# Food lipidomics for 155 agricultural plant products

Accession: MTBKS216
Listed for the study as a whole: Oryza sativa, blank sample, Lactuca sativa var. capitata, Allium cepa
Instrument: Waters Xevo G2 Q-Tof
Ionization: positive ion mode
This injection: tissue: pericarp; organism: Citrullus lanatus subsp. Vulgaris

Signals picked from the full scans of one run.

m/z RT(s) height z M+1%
603.536 264 1.1e3 1 58
337.271 266 1.4e3 - -
792.609 266 7.8e2 - -
995.625 266 4.5e2 - -
569.444 268 1.2e3 - -
188.958 268 9.9e2 - -
760.432 268 4.1e2 - -
814.563 270 1.3e3 1 35
190.959 270 9.2e2 - -
879.674 270 8.6e2 - -
568.425 270 6.8e2 - -
905.498 272 4.4e2 - -
714.502 272 4.1e2 - -
819.629 272 3.6e2 - -
805.567 274 1.4e3 - -
621.545 274 1.3e3 - -
708.551 274 9.0e2 - -
636.546 274 8.0e2 - -
570.442 274 7.0e2 - -
199.168 274 4.8e2 - -
868.642 276 1.2e3 - -
147.932 276 1.1e3 - -
963.569 278 5.6e2 - -
747.551 278 4.2e2 - -
582.513 278 3.6e2 - -
605.549 280 6.7e2 - -
470.489 280 5.9e2 - -
766.636 280 5.0e2 - -
783.567 281 1.2e3 - -
845.629 281 1.1e3 - -
128.107 281 6.7e2 - -
845.669 281 6.3e2 - -
149.024 281 5.7e2 - -
828.567 281 3.5e2 - -
816.606 282 7.8e2 - -
114.091 282 3.3e2 - -
595.523 284 5.0e2 - -
171.143 284 4.8e2 - -
748.572 285 6.1e2 - -
821.671 286 5.5e2 - -
885.544 286 5.2e2 - -
818.558 286 4.6e2 - -
207.163 286 4.3e2 - -
816.571 287 1.3e3 - -
568.415 287 6.7e2 - -
183.153 287 5.3e2 - -
664.574 287 5.3e2 - -
818.599 287 5.1e2 - -
169.133 289 1.1e3 - -
771.563 289 9.9e2 - -
431.377 289 6.3e2 - -
906.485 289 4.8e2 - -
638.568 289 4.0e2 - -
683.572 289 3.5e2 - -
623.541 290 9.3e2 - -
870.671 290 5.3e2 - -
139.122 290 3.6e2 - -
844.565 290 3.2e2 - -
816.556 292 7.3e2 - -
313.277 292 6.5e2 - -
664.533 292 4.1e2 - -
614.496 292 3.6e2 - -
639.497 293 1.4e3 - -
662.563 293 1.4e3 - -
445.371 293 1.1e3 - -
551.415 293 5.0e2 - -
611.183 295 1.2e3 - -
677.600 295 6.7e2 - -
666.645 295 5.9e2 - -
552.409 295 4.0e2 - -
570.432 295 3.7e2 - -
142.123 295 3.3e2 - -
648.548 296 1.2e3 - -
677.573 296 1.1e3 - -
183.151 296 4.7e2 - -
610.158 297 5.5e2 - -
129.105 297 4.5e2 - -
585.524 298 5.6e2 - -
799.626 298 5.3e2 - -
892.508 298 5.3e2 - -
781.632 298 4.9e2 - -
427.378 298 4.8e2 - -
890.513 298 4.5e2 - -
547.433 298 3.9e2 - -
732.557 298 3.6e2 - -
612.559 298 3.4e2 - -
892.548 299 8.2e2 - -
125.105 299 3.7e2 - -
489.434 299 3.6e2 - -
816.575 299 5.0e2 - -
158.155 299 3.6e2 - -
778.542 300 9.0e2 - -
598.448 300 4.2e2 - -
779.525 301 4.2e2 - -
832.583 301 3.8e2 - -
896.676 301 3.2e2 - -
169.135 303 1.2e3 - -
622.521 303 6.4e2 - -
828.645 303 5.7e2 - -
885.536 303 5.4e2 - -
625.546 304 6.7e2 - -
912.536 304 5.0e2 - -
732.551 304 3.8e2 - -
695.485 304 3.6e2 - -
798.562 304 3.4e2 - -
593.510 306 1.4e3 - -
651.568 306 1.2e3 - -
759.513 306 8.2e2 - -
681.573 306 3.4e2 - -
167.033 306 3.3e2 - -
149.933 307 9.9e2 - -
151.127 307 3.5e2 - -
664.597 307 3.1e2 - -
925.529 309 1.0e3 - -
631.470 309 7.8e2 - -
551.416 309 7.4e2 - -
778.526 309 7.3e2 - -
445.367 309 5.1e2 - -
924.511 309 4.7e2 - -
846.670 309 4.2e2 - -
598.467 309 3.1e2 - -
623.614 309 1.4e3 - -
610.619 309 6.0e2 - -
149.019 309 3.4e2 - -
613.550 310 7.5e2 - -
842.662 310 6.3e2 - -
569.429 310 5.9e2 - -
794.647 310 4.0e2 - -
734.560 310 3.5e2 - -
553.436 311 8.0e2 1 51
498.520 311 7.6e2 - -
783.558 311 6.1e2 - -
598.534 311 3.4e2 - -
170.130 311 1.3e3 - -
571.445 311 9.6e2 - -
826.618 311 6.2e2 - -
866.576 311 5.2e2 - -
757.560 312 9.4e2 - -
481.499 312 7.1e2 - -
183.150 312 6.0e2 - -
843.597 312 5.7e2 - -
392.286 312 4.5e2 - -
730.574 313 8.0e2 - -
938.705 313 7.7e2 - -
155.118 313 5.4e2 - -
125.111 313 3.7e2 - -
1094.754 314 1.2e3 1 71
800.608 314 9.4e2 - -
188.957 314 6.4e2 - -
602.522 314 4.7e2 - -
894.689 315 1.2e3 - -
800.588 315 7.6e2 - -
139.122 315 6.3e2 - -
714.501 315 4.8e2 - -
917.532 315 4.4e2 - -
781.558 315 3.9e2 - -
938.529 316 1.3e3 1 66
895.718 316 7.6e2 - -
926.515 316 6.6e2 - -
904.553 316 5.7e2 - -
974.720 318 1.1e3 - -
848.696 318 7.6e2 - -
953.606 319 1.3e3 - -
619.526 319 1.1e3 1 56
915.522 319 8.3e2 - -
954.572 319 8.3e2 - -
846.601 319 4.8e2 - -
816.573 319 3.6e2 - -
909.507 320 8.8e2 - -
551.424 320 3.8e2 - -
872.649 321 7.1e2 - -
624.548 321 6.5e2 - -
128.106 321 4.8e2 - -
572.444 321 4.3e2 - -
430.379 322 9.5e2 - -
856.605 322 8.5e2 - -
782.562 322 8.1e2 - -
1549.139 322 7.5e2 - -
679.603 322 4.2e2 - -
678.574 322 3.7e2 - -
857.623 323 1.3e3 - -
1548.142 323 4.8e2 - -
301.219 323 3.6e2 - -
879.669 323 3.1e2 - -
952.540 324 4.9e2 - -
615.571 324 4.5e2 - -
889.513 324 4.4e2 - -
142.123 324 4.2e2 - -
781.578 324 3.4e2 - -
784.577 324 1.4e3 - -
759.581 324 1.0e3 - -
628.585 324 9.4e2 - -
149.024 324 7.6e2 - -
931.586 324 6.9e2 1 83
963.591 324 3.9e2 - -
954.557 325 6.9e2 - -
591.492 325 6.3e2 - -
427.376 325 6.2e2 - -
774.605 325 6.1e2 - -
626.587 325 4.5e2 - -
732.540 325 4.1e2 - -
810.624 325 3.9e2 - -
338.345 325 3.3e2 - -
654.597 325 9.9e2 - -
640.581 325 5.1e2 - -
629.580 325 4.8e2 - -
188.962 325 4.0e2 - -
842.689 325 3.9e2 - -
886.689 325 3.5e2 - -
171.149 326 8.0e2 - -
908.517 326 6.8e2 - -
655.609 326 4.7e2 - -
183.149 326 4.5e2 - -
640.623 326 4.2e2 - -
778.529 326 3.7e2 - -
842.656 326 3.6e2 - -
170.129 326 1.4e3 - -
757.545 326 8.9e2 - -
798.612 326 5.6e2 - -
392.287 326 5.4e2 - -
813.618 326 4.4e2 - -
775.595 326 4.3e2 - -
791.640 326 3.7e2 - -
554.442 327 1.3e3 - -
850.683 327 5.9e2 1 61
860.629 327 4.7e2 - -
199.167 327 3.6e2 - -
156.138 327 3.4e2 - -
640.600 327 9.8e2 - -
747.599 327 6.0e2 - -
781.560 327 4.5e2 - -
818.657 327 4.0e2 - -
234.056 327 3.4e2 - -
790.620 327 1.1e3 - -
128.108 327 7.1e2 - -
856.581 327 7.0e2 - -
190.961 327 6.3e2 - -
151.126 327 5.2e2 - -
518.453 327 4.5e2 - -
568.424 327 4.4e2 - -
578.523 328 6.5e2 - -
183.154 328 4.4e2 - -
684.646 328 4.0e2 - -
139.124 328 3.6e2 - -
828.702 328 1.3e3 - -
875.525 328 7.6e2 1 64
940.724 328 6.6e2 - -
495.477 328 6.2e2 - -
761.584 328 5.7e2 - -
301.217 328 5.6e2 - -
842.598 328 5.5e2 - -
864.647 328 4.2e2 - -
815.631 329 1.3e3 - -
868.682 329 6.6e2 - -
977.730 329 4.0e2 - -
781.546 329 3.5e2 - -
850.650 329 3.5e2 - -
698.596 329 3.5e2 - -
900.723 329 3.2e2 - -
854.686 329 1.1e3 - -
785.594 329 1.0e3 - -
786.657 329 1.0e3 - -
279.162 329 5.3e2 - -
798.672 329 4.9e2 - -
778.542 329 3.9e2 - -
798.598 329 3.8e2 - -
655.558 329 3.4e2 - -
977.765 329 3.3e2 - -
622.597 330 5.8e2 - -
1097.798 330 5.7e2 - -
155.120 330 5.0e2 - -
780.520 330 3.1e2 - -
857.607 330 1.4e3 - -
529.409 330 1.0e3 - -
825.691 330 1.0e3 - -
787.606 330 9.8e2 - -
671.411 330 8.8e2 - -
891.526 330 8.5e2 - -
551.419 330 8.2e2 - -
149.025 330 7.1e2 - -
151.121 330 5.9e2 - -
783.590 330 5.8e2 - -
856.652 330 5.5e2 - -
599.480 330 4.4e2 - -
812.700 330 4.4e2 - -
712.614 330 3.4e2 - -
759.572 330 1.3e3 - -
1069.750 330 4.8e2 - -
696.638 331 1.1e3 - -
975.738 331 1.1e3 - -
1049.697 331 9.6e2 - -
696.663 332 1.2e3 - -
1046.767 332 1.1e3 - -
815.630 332 9.3e2 - -
757.562 332 7.9e2 - -
991.615 332 5.0e2 - -
857.626 333 1.4e3 - -
951.583 333 1.1e3 - -
1032.756 333 1.0e3 1 70
871.637 333 9.5e2 - -
149.931 333 8.5e2 - -
894.704 333 7.7e2 - -
992.609 333 5.9e2 - -
954.555 333 4.5e2 - -
922.705 333 4.1e2 - -
139.121 333 4.0e2 - -
149.019 333 3.7e2 - -
666.604 334 9.8e2 - -
171.150 334 8.2e2 - -
1032.777 334 7.3e2 - -
427.371 334 4.8e2 - -
896.543 335 1.3e3 - -
886.562 335 6.0e2 - -
822.601 335 4.0e2 - -
843.589 335 3.9e2 - -
872.598 336 1.4e3 - -
653.586 336 7.7e2 - -
874.656 336 4.6e2 - -
533.459 337 9.2e2 1 41
730.656 337 7.0e2 - -
791.612 337 4.3e2 - -
831.707 337 4.2e2 - -
729.643 337 3.2e2 - -
551.414 337 1.0e3 - -
125.106 337 5.4e2 - -
663.597 337 4.8e2 - -
861.665 337 4.5e2 - -
679.599 338 4.2e2 - -
897.538 338 4.0e2 - -
943.555 339 7.0e2 - -
861.639 339 6.0e2 - -
207.158 339 5.0e2 - -
151.122 339 4.7e2 - -
729.686 339 4.4e2 - -
648.634 339 3.2e2 - -
147.932 339 1.1e3 - -
868.693 339 1.1e3 - -
425.377 339 6.5e2 - -
842.719 339 6.1e2 - -
783.569 339 5.8e2 - -
925.732 339 4.8e2 1 57
681.610 339 4.7e2 - -
810.658 339 3.8e2 - -
870.725 339 3.7e2 - -
784.590 340 9.8e2 - -
945.544 340 7.3e2 - -
405.265 340 6.2e2 - -
843.680 340 6.1e2 - -
898.731 340 5.3e2 - -
338.343 340 3.8e2 - -
841.684 341 1.3e3 - -
837.644 341 8.4e2 1 29
757.550 341 8.2e2 - -
869.708 341 8.1e2 - -
818.644 341 8.1e2 - -
780.539 341 7.7e2 - -
714.501 341 3.8e2 - -
822.681 342 6.8e2 - -
183.150 342 6.7e2 - -
906.718 342 5.7e2 - -
142.124 342 5.6e2 - -
705.604 342 5.3e2 - -
1575.148 342 4.7e2 - -
128.111 342 4.3e2 - -
681.548 342 3.7e2 - -
780.578 342 3.4e2 - -
727.679 342 3.1e2 - -
740.672 343 1.2e3 - -
741.699 343 1.1e3 1 58
188.958 343 9.9e2 - -
844.588 343 9.8e2 - -
685.638 343 8.3e2 - -
554.445 343 6.0e2 - -
884.626 343 5.7e2 1 59
815.761 343 4.6e2 - -
880.676 343 4.4e2 - -
862.651 343 3.6e2 - -
704.615 343 1.1e3 1 45
552.447 343 9.3e2 - -
995.786 343 8.9e2 - -
858.700 343 7.3e2 - -
830.660 343 6.6e2 - -
740.694 343 5.6e2 - -
1058.794 343 4.5e2 1 71
1050.733 343 3.3e2 - -
811.615 344 5.1e2 - -
800.627 345 5.3e2 - -
873.577 345 5.3e2 - -
910.695 345 4.6e2 - -
450.358 345 3.7e2 - -
977.753 347 1.2e3 1 80
1070.790 347 9.3e2 - -
1049.743 347 8.6e2 - -
961.751 347 6.8e2 - -
681.564 347 6.1e2 - -
829.625 347 5.9e2 - -
1098.793 347 4.6e2 - -
932.769 347 4.6e2 - -
911.694 347 4.3e2 - -
894.552 347 1.2e3 - -
